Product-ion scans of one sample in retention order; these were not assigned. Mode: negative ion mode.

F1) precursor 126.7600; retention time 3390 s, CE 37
over 70%: 126.905
up to 10%: 127.049

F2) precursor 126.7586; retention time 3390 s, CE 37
over 70%: 126.905
up to 10%: 127.050

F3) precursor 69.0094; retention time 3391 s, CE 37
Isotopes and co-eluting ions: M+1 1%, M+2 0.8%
over 70%: 69.009
up to 10%: 56.148, 59.561, 66.400

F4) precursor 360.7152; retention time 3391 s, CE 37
over 70%: 126.905, 360.716
up to 10%: 56.069, 92.022, 187.998, 252.060, 333.985, 342.797

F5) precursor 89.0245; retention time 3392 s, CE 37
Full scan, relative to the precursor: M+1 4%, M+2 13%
over 70%: 89.024
up to 10%: 51.755, 79.434

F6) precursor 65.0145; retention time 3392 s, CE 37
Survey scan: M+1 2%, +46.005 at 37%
over 70%: 65.014
up to 10%: 64.007

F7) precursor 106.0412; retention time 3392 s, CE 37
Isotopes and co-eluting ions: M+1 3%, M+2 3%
over 70%: 106.041
up to 10%: 65.015, 90.105

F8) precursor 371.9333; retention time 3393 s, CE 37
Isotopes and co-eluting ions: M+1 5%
over 70%: 126.905

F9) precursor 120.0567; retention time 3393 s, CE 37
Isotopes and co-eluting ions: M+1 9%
over 70%: 120.057
up to 10%: 99.235, 112.568

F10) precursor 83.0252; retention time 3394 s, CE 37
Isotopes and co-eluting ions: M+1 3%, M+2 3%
over 70%: 83.025
up to 10%: 71.311

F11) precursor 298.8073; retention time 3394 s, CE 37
over 70%: 126.905
10 to 30%: 53.094, 63.698, 92.720, 97.245, 136.110, 276.509
up to 10%: 80.631, 138.136, 220.400

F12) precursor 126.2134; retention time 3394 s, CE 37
over 70%: 126.211
10 to 30%: 51.659, 56.022, 74.640, 87.937

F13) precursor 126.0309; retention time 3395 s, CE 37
over 70%: 126.031
30 to 70%: 55.021

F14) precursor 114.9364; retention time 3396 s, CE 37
over 70%: 114.936
10 to 30%: 71.043
up to 10%: 70.875, 79.666

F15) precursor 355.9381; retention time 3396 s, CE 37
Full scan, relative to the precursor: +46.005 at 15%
over 70%: 126.905
up to 10%: 50.704, 55.460, 58.161, 150.498, 172.709, 207.652, 238.580

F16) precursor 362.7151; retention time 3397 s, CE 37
over 70%: 362.715
30 to 70%: 126.905
10 to 30%: 71.461, 71.464
up to 10%: 62.367, 66.662, 107.109, 131.372, 200.417, 220.686, 248.699

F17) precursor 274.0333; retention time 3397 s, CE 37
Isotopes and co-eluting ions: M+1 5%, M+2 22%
over 70%: 98.949
up to 10%: 65.422, 70.409, 160.944, 206.695, 249.603

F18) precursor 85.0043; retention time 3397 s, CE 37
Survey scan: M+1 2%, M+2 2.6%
over 70%: 85.004
up to 10%: 53.045, 56.479, 57.993, 72.760

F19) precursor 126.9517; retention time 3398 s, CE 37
over 70%: 126.905
up to 10%: 127.051

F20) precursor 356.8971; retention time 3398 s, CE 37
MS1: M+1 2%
over 70%: 126.905
up to 10%: 71.085

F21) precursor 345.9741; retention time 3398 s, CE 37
over 70%: 100.946
10 to 30%: 72.229, 72.233
up to 10%: 64.213, 85.414, 92.289, 101.622, 140.560, 266.423, 320.578

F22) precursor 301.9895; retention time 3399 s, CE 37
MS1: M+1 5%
over 70%: 126.905

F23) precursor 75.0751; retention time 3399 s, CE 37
over 70%: 72.993

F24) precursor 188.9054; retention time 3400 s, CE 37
over 70%: 64.609, 72.560, 76.575, 78.145, 102.074, 116.438, 126.905

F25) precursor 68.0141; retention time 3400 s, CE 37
over 70%: 50.003, 68.014
up to 10%: 52.587

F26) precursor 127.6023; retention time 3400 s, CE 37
over 70%: 50.799, 59.374, 73.498, 88.977, 105.693, 110.206

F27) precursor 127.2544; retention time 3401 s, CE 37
over 70%: 126.905

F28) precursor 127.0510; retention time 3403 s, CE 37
over 70%: 126.905

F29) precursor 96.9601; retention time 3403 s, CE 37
over 70%: 96.960
up to 10%: 65.994, 78.959, 79.957

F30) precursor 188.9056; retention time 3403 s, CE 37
over 70%: 174.890
up to 10%: 51.034, 52.386, 58.639, 59.713, 74.232, 74.642, 126.906, 156.796

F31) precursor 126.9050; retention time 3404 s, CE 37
over 70%: 126.905

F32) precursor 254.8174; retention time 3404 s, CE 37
over 70%: 126.905
10 to 30%: 254.817

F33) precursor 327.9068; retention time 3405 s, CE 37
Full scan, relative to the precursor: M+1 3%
over 70%: 126.905

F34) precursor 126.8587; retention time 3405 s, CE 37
over 70%: 126.905

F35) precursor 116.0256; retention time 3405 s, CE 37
over 70%: 89.015, 116.025
10 to 30%: 109.675
up to 10%: 95.501

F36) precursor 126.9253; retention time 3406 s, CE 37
over 70%: 126.905

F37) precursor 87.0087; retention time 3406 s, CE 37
over 70%: 54.973, 57.447, 87.009
30 to 70%: 69.830, 74.764

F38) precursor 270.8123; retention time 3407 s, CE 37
over 70%: 126.905

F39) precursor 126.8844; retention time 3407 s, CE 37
over 70%: 126.905
up to 10%: 127.051

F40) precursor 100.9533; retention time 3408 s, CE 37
over 70%: 84.951

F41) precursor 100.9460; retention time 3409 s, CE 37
over 70%: 100.946
up to 10%: 84.951

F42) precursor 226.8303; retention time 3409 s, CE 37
over 70%: 99.926, 226.830

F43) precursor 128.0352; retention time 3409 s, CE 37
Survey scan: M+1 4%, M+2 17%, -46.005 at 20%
over 70%: 128.035
10 to 30%: 72.554, 87.719, 120.497

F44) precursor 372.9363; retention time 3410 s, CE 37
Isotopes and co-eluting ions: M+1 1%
over 70%: 126.905
up to 10%: 71.104

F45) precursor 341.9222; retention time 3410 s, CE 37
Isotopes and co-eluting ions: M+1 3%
over 70%: 126.905
up to 10%: 70.841

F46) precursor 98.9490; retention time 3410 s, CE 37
over 70%: 98.949
up to 10%: 82.954

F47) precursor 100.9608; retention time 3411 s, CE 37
over 70%: 84.951

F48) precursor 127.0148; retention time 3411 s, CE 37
over 70%: 126.905
up to 10%: 127.049

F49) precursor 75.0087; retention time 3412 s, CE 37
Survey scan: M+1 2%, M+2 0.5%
over 70%: 75.009
up to 10%: 72.993

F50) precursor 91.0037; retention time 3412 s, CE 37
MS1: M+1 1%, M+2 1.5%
over 70%: 91.030

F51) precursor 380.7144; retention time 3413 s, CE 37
over 70%: 126.905
10 to 30%: 380.715

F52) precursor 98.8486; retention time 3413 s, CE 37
over 70%: 82.954

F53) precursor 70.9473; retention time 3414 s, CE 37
over 70%: 52.761, 60.269, 61.451

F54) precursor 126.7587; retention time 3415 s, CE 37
over 70%: 126.905

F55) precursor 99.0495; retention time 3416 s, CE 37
over 70%: 82.954

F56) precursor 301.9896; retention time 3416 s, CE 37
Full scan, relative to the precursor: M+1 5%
over 70%: 126.905
up to 10%: 50.509, 55.186, 72.689, 107.342, 134.937, 154.602, 158.513, 233.106

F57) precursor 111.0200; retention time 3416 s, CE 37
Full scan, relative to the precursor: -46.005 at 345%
over 70%: 111.020
30 to 70%: 61.076, 78.601

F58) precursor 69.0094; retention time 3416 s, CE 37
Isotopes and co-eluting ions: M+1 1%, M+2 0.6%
over 70%: 69.009
up to 10%: 51.678, 55.580, 60.867, 61.599

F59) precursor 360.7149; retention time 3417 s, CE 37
over 70%: 360.715
30 to 70%: 126.905
up to 10%: 89.119, 206.162

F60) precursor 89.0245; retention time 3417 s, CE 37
over 70%: 89.025
up to 10%: 55.847, 60.914, 78.456, 82.156, 85.387

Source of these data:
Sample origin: Mus musculus
Mass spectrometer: Thermo Q Exactive Plus Orbitrap
Sample: material: primary hepatocytes; time: 60 min after glutamine; genotype: GLS2 knockout; treatment: 5 mM glutamine resupply after glutamine-free medium; chromatography: Other; HILICpak VT50 2D column (150 mm x 2.0 mm, 5 µm particle size, Shodex, Japan)
Data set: GLS2KO vs WT mouse hepatocytes
